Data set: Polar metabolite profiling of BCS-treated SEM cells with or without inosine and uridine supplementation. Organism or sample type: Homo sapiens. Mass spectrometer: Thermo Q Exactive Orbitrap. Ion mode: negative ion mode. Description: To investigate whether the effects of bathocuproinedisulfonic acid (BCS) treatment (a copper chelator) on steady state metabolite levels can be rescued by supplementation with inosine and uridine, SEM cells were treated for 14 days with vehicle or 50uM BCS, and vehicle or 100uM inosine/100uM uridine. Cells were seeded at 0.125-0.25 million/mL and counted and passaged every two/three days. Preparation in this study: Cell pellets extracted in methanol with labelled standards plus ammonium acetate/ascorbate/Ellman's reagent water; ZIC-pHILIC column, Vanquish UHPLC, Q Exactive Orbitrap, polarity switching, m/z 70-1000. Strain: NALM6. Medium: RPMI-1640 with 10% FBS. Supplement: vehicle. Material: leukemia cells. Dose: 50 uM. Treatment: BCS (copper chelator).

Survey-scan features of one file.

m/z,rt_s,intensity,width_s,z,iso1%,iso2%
189.022,444,3.1e5,33,-,-,-
305.015,444,3.1e5,23,-,-,-
437.074,444,2.6e5,30,-,-,-
323.079,444,2.5e5,9,-,-,-
421.043,444,2.5e5,21,-,-,-
302.052,444,2.1e5,28,-,-,-
440.152,444,2.0e5,11,-,-,-
352.069,444,2.0e5,18,-,-,-
226.049,444,1.8e5,9,-,-,-
82.030,444,1.6e5,27,-,-,-
423.059,444,1.4e5,16,-,-,-
402.117,445,6.0e5,16,-,-,-
197.023,445,4.0e5,14,-,-,-
420.127,445,3.1e5,20,-,-,-
361.022,445,2.5e5,16,-,-,-
395.083,445,1.8e5,21,-,-,-
157.016,445,1.7e5,8,-,-,-
130.052,446,1.5e6,18,-,-,-
256.096,446,4.7e5,16,-,-,-
248.973,446,1.4e5,12,-,-,-
109.042,446,1.4e5,8,-,-,-
145.063,447,1.7e6,8,-,-,-
351.074,447,4.6e5,18,-,-,-
506.980,447,1.9e5,9,-,-,-
409.080,447,1.4e5,20,-,-,-
294.069,449,1.3e6,17,-,-,-
439.148,449,5.0e5,15,-,-,-
243.083,449,3.9e5,16,-,-,-
346.030,449,3.8e5,16,-,-,-
331.555,449,2.8e5,9,-,-,-
214.013,449,2.5e5,13,-,-,-
299.022,449,1.5e5,15,-,-,-
308.099,450,1.4e6,20,-,-,-
145.026,450,1.2e6,13,-,-,-
145.003,450,9.9e5,6,-,-,-
467.085,450,4.6e5,9,-,-,-
158.995,450,4.4e5,33,-,-,-
202.974,450,3.7e5,14,-,-,-
448.122,450,2.8e5,11,-,-,-
419.064,450,2.6e5,29,-,-,-
